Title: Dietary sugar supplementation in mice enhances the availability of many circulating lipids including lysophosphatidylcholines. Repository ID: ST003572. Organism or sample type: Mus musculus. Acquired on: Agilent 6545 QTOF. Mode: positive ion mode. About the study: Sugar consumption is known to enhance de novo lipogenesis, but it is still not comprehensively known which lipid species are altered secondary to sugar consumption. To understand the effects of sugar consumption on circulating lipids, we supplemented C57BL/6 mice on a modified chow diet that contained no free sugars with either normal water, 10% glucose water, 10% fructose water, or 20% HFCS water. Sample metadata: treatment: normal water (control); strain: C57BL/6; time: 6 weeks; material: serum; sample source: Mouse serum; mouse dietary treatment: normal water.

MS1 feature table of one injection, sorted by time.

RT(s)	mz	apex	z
1389	882.8	8.7e2	1
1389	1157.3	5.7e2	1
1389	962.8	5.4e2	-
1389	961.8	4.4e2	-
1389	936.7	3.7e2	-
1389	478.4	3.7e2	-
1389	1129.3	1.0e3	1
1389	1128.3	9.1e2	-
1390	994.9	5.9e2	-
1390	752.7	5.1e2	-
1390	1155.3	5.1e2	-
1390	988.8	3.8e2	-
1391	832.7	4.7e2	-
1391	1156.3	5.6e2	-
1391	1003.8	4.5e2	-
1391	1020.7	3.8e2	-
1392	996.8	1.8e3	-
1392	967.7	1.1e3	-
1392	1010.7	7.1e2	1
1392	943.8	4.9e2	-
1392	766.7	4.5e2	1
1392	1009.7	4.3e2	-
1392	370.4	4.1e2	-
1392	1020.9	2.5e2	-
1392	752.7	1.3e3	1
1392	1036.7	4.7e2	-
1393	766.7	4.9e2	1
1393	806.7	3.8e2	-
1393	683.6	3.8e2	-
1393	936.8	3.5e2	-
1393	928.8	7.8e2	-
1393	682.6	5.2e2	-
1394	1042.9	1.4e3	1
1394	770.7	4.9e2	-
1394	700.6	4.2e2	-
1394	487.4	3.4e2	-
1394	858.8	1.6e3	1
1394	1057.9	4.3e2	-
1394	863.7	3.7e2	-
1394	1001.8	3.2e2	-
1395	914.8	3.4e2	-
1395	369.4	1.0e3	-
1395	808.7	4.8e2	-
1395	743.6	4.6e2	1
1395	889.7	3.3e2	-
1396	738.6	1.7e3	1
1396	977.8	1.2e3	-
1396	936.7	3.0e2	-
1397	884.8	1.1e3	1
1397	908.8	1.0e3	-
1397	768.7	4.5e2	-
1397	284.3	3.4e2	-
1398	864.8	4.2e2	-
1399	917.7	1.1e3	1
1399	986.7	6.4e2	1
1399	794.7	8.2e2	1
1399	944.7	7.3e2	-
1399	952.8	6.9e2	-
1400	978.8	8.8e2	1
1400	959.7	4.2e2	1
1400	1068.9	4.2e2	-
1400	969.7	4.4e2	-
1400	1003.8	2.8e2	-
1401	953.8	5.1e2	-
1401	943.7	1.1e3	-
1401	849.7	5.8e2	-
1401	985.7	5.2e2	-
1401	961.8	4.0e2	-
1401	825.7	3.9e2	-
1402	890.8	1.5e3	1
1402	1012.7	6.1e2	1
1402	995.8	4.9e2	-
1402	964.8	4.8e2	1
1402	478.4	3.3e2	-
1403	960.8	5.3e2	-
1404	946.8	1.2e3	-
1404	284.3	2.8e2	-
1404	945.7	8.7e2	-
1404	1202.3	8.6e2	1
1404	1229.3	4.9e2	1
1405	893.7	1.5e3	1
1405	855.7	3.7e2	-
1405	575.5	1.3e3	1
1405	914.8	7.9e2	1
1405	1045.9	3.3e2	-
1405	1023.0	3.2e2	-
1406	962.7	7.4e2	1
1406	913.8	5.8e2	-
1406	934.9	5.7e2	1
1406	920.8	4.8e2	-
1406	858.8	4.0e2	-
1406	1056.9	3.0e2	-
1406	502.4	2.9e2	-
1406	601.5	6.4e2	-
1406	849.7	3.9e2	-
1407	906.8	3.8e2	-
1407	599.5	9.7e2	1
1407	852.8	3.0e2	-
1408	918.8	1.7e3	1
1408	955.9	6.2e2	-
1408	919.7	5.9e2	-
1408	782.7	4.4e2	-
1408	440.4	3.8e2	-
1408	577.5	3.1e2	-
1408	912.8	6.8e2	-
1408	784.7	2.9e2	-
1409	980.9	1.5e3	-
1409	943.7	9.9e2	-
1409	714.6	8.9e2	1
1409	963.8	3.7e2	-
1409	798.7	3.5e2	-
1409	986.7	2.7e2	-
1410	911.8	1.6e3	-
1410	937.8	6.8e2	1
1410	952.8	6.3e2	-
1410	809.7	5.6e2	-
1410	879.8	3.2e2	-
1410	478.4	2.8e2	-
1410	971.8	5.1e2	-
1410	836.7	3.2e2	-
1410	672.4	3.1e2	-
1411	1004.9	3.4e2	-
1411	808.7	9.5e2	-
1411	1012.7	5.0e2	1
1411	878.8	4.7e2	-
1412	980.8	9.1e2	-
1412	989.8	3.1e2	1
1412	904.8	1.0e3	-
1412	1044.9	1.0e3	1
1412	979.8	7.2e2	-
1412	529.4	3.0e2	-
1413	969.7	7.3e2	-
1413	283.3	9.2e2	-
1413	1001.8	4.0e2	-
1414	501.4	1.0e3	-
1414	905.8	7.1e2	-
1414	487.4	4.8e2	-
1414	839.7	4.5e2	-
1414	1126.0	2.9e2	-
1414	864.5	2.7e2	-
1414	528.6	5.2e2	-
1414	988.9	4.7e2	-
1415	865.7	7.4e2	1
1415	891.7	7.3e2	1
1415	952.8	1.2e3	-
1415	1304.4	7.4e2	1
1415	1303.4	5.4e2	-
1415	792.6	2.9e2	-
1416	1277.4	8.6e2	1
1416	284.3	4.3e2	-
1416	914.8	2.9e2	-
1416	1276.4	5.9e2	-
1417	957.9	1.6e3	-
1417	997.9	4.4e2	-
1417	478.4	3.0e2	-
1417	1021.9	1.1e3	1
1417	989.8	3.9e2	-
1417	849.6	3.1e2	-
1418	954.8	4.3e2	-
1418	687.6	3.4e2	-
1418	734.6	3.1e2	-
1419	918.8	1.5e3	1
1419	939.8	4.3e2	1
1419	1014.7	3.8e2	-
1419	936.8	1.2e3	1
1419	1157.0	1.1e3	-
1419	866.8	5.4e2	1
1419	980.9	4.8e2	1
1419	988.7	4.8e2	-
1419	748.5	3.7e2	-
1420	796.7	1.1e3	1
1420	283.3	9.7e2	-
1420	686.6	5.4e2	-
1420	1035.9	4.5e2	-
1420	987.7	3.0e2	-
1420	920.8	1.4e3	-
1420	827.7	7.0e2	1
1421	1158.0	8.5e2	1
1421	1055.9	7.6e2	1
1422	962.8	4.7e2	-
1422	367.3	4.7e2	-
1422	813.7	3.2e2	-
1422	938.7	5.1e2	-
1423	869.7	3.5e2	-
1423	812.7	4.4e2	-
1423	889.8	2.8e2	-
1424	575.5	1.6e3	1
1424	973.9	1.0e3	-
1424	577.5	9.9e2	1
1424	916.8	9.1e2	-
1424	551.5	4.6e2	-
1424	601.5	1.6e3	1
1424	895.7	1.2e3	1
1425	964.7	8.1e2	1
1425	700.6	3.7e2	-
1425	836.7	3.1e2	-
1426	1350.4	6.9e2	1
1426	947.7	6.8e2	-
1426	1378.4	5.7e2	1
1426	921.7	6.2e2	1
1426	938.8	3.9e2	-
1426	792.6	3.0e2	-
1426	974.9	2.9e2	-
1426	887.8	2.9e2	-
1427	990.7	4.0e2	-
1427	1377.4	3.9e2	-
1427	963.8	3.7e2	-
1427	1024.0	3.9e2	-
1428	952.8	1.3e3	-
1428	836.8	1.1e3	-
1428	810.7	9.0e2	1
1429	977.8	1.1e3	-
1429	955.8	9.8e2	-
1429	881.8	3.6e2	-
1429	941.8	3.1e2	-
1430	1034.9	4.3e2	1
1430	864.8	3.1e2	-
1430	939.8	2.7e2	-
1430	810.7	7.7e2	-
1430	841.7	3.4e2	-
1431	836.8	1.5e3	1
1431	515.4	5.3e2	-
1431	975.8	5.3e2	-
1432	906.9	9.5e2	-
1432	867.7	8.5e2	1
1432	660.5	5.6e2	-
1432	225.2	3.9e2	-
1432	529.4	3.7e2	-
1433	933.9	1.1e3	-
1433	529.4	3.8e2	-
1433	893.8	9.4e2	1
1433	931.8	4.2e2	-
1433	748.5	4.0e2	-
1433	731.6	3.7e2	-
1433	792.6	3.2e2	-
1434	283.3	9.1e2	-
1434	662.6	5.2e2	-
1435	367.3	1.5e3	1
1435	672.4	5.3e2	-
1435	914.8	1.4e3	1
1435	1022.9	9.7e2	1
1435	1036.9	5.4e2	1
1435	908.8	3.9e2	-
1436	709.5	1.2e3	1
1436	979.9	4.5e2	-
1436	1424.4	4.3e2	1
1436	957.8	4.1e2	-
1436	1364.1	9.7e2	1
1436	256.3	9.3e2	-
1436	283.3	8.9e2	-
1436	778.5	5.2e2	-
1436	478.4	3.2e2	-
1436	940.8	3.2e2	-
1437	672.6	1.8e3	1
1437	964.8	2.6e2	-
1437	303.2	8.6e2	-
1437	211.2	4.3e2	-
1437	758.7	2.6e2	-
1438	1039.9	2.6e2	-
1438	949.9	1.5e3	-
1439	923.9	8.6e2	-
1439	829.7	6.5e2	-
1439	859.8	4.8e2	-
1439	966.7	4.1e2	-
1439	939.7	3.4e2	-
1439	551.5	4.5e2	-
1440	858.8	5.3e2	-
1441	577.5	1.0e3	1
1441	603.5	7.9e2	1
1441	936.6	3.4e2	-
1441	722.5	2.7e2	-
1442	187.1	7.0e2	-
1442	959.9	4.5e2	-
1442	201.2	1.7e3	1
1442	235.2	8.0e2	-
1442	255.2	7.4e2	-
1443	273.3	1.6e3	1
1443	159.1	8.1e2	-
1443	299.3	5.5e2	-
1443	248.2	5.4e2	-
1443	1066.9	4.9e2	-
1443	271.2	3.6e2	-
1443	233.2	1.8e3	1
1443	217.2	1.7e3	-
1443	205.2	1.5e3	-
1443	329.2	1.1e3	-
1443	784.7	1.0e3	1
1443	207.2	9.1e2	-
1443	285.3	6.7e2	-
1443	1417.2	6.4e2	-
1443	1498.4	4.5e2	1
1443	249.3	3.7e2	-
1444	287.3	1.7e3	-
1444	219.2	1.7e3	1
1444	221.2	1.0e3	-
1444	288.3	7.7e2	-
1444	770.7	6.0e2	-
1444	173.1	5.1e2	-
1444	150.1	4.2e2	-
1444	191.2	3.9e2	-
1444	1004.9	3.2e2	-
1444	792.6	3.1e2	-
1444	241.2	2.9e2	-
1444	165.2	1.6e3	-
1444	179.2	1.4e3	-
1444	151.1	1.1e3	-
1444	313.3	8.9e2	-
1444	1065.9	7.1e2	-
1444	1000.9	6.8e2	-
1444	798.7	4.5e2	-
1445	1012.9	1.1e3	1
1445	261.3	1.1e3	-
1445	736.6	1.0e3	-
1445	722.6	7.0e2	-
1445	1416.2	6.2e2	-
1445	230.2	4.3e2	-
1445	756.7	4.3e2	-
1445	787.6	2.9e2	-
1446	864.8	1.1e3	-
1446	231.2	4.5e2	-
1446	1024.9	4.2e2	-
1446	1001.9	2.8e2	-
1446	735.5	1.7e3	-
1446	978.9	6.4e2	-
1446	1418.2	3.4e2	-
1447	908.9	8.0e2	-
1447	954.9	7.4e2	1
1447	804.6	6.4e2	1
1447	737.6	4.6e2	-
1447	838.8	9.0e2	1
1447	515.4	6.7e2	-
1447	777.5	5.1e2	-
1447	748.5	3.4e2	-
1448	638.6	4.9e2	-
1448	936.9	3.5e2	-
1448	884.8	4.2e2	-
1449	283.3	1.1e3	-
1449	707.6	4.8e2	-
1449	478.4	3.2e2	-
1449	895.8	3.0e2	-
1449	1316.1	9.9e2	1
1449	284.3	5.2e2	-
1449	858.8	3.1e2	-
1450	1343.1	1.3e3	-
1450	916.8	9.7e2	1
1450	733.6	7.8e2	1
1450	647.6	5.8e2	-
1450	211.2	3.5e2	-
1450	911.8	3.0e2	-
1451	151.1	1.5e3	-
1451	1371.2	4.3e2	-
1452	1573.4	4.5e2	1
1452	395.4	3.9e2	-
1453	283.3	9.5e2	-
1453	255.2	7.7e2	-
1453	731.6	5.2e2	-
1453	732.6	4.8e2	-
1453	235.2	1.5e3	-
1453	812.7	8.2e2	1
1453	327.3	7.8e2	-
1453	529.5	4.7e2	-
1453	663.5	4.3e2	-
1454	207.2	1.8e3	-
1454	299.3	1.3e3	1
1454	177.2	1.2e3	-
1454	761.7	4.7e2	-
1454	285.3	1.5e3	-
1454	187.1	1.3e3	-
1454	150.1	1.2e3	-
1454	834.8	1.2e3	1
1454	271.2	1.1e3	-
1454	241.2	5.5e2	-
1454	303.2	5.1e2	-
1454	1363.2	3.9e2	1
1454	275.3	3.8e2	-
1455	173.1	1.0e3	-
1455	438.4	3.7e2	-
1455	391.3	3.0e2	-
1455	159.1	1.5e3	-
1455	860.8	1.0e3	1
1455	274.3	7.7e2	-
1455	760.7	7.6e2	-
1455	314.3	7.5e2	-
1455	204.2	7.2e2	-
1455	746.7	3.9e2	-
1456	387.4	1.0e3	-
1456	236.2	3.8e2	-
1456	881.8	2.9e2	-
1457	922.9	1.1e3	1
1457	962.9	1.1e3	1
1457	886.8	1.0e3	1
1457	678.6	4.7e2	-
1457	1647.4	4.0e2	1
1458	988.9	1.1e3	-
1458	936.8	9.1e2	1
1458	698.6	3.6e2	-
1459	910.8	1.6e3	1
1459	962.9	1.5e3	1
1459	980.9	5.6e2	1
1459	1006.9	3.4e2	-
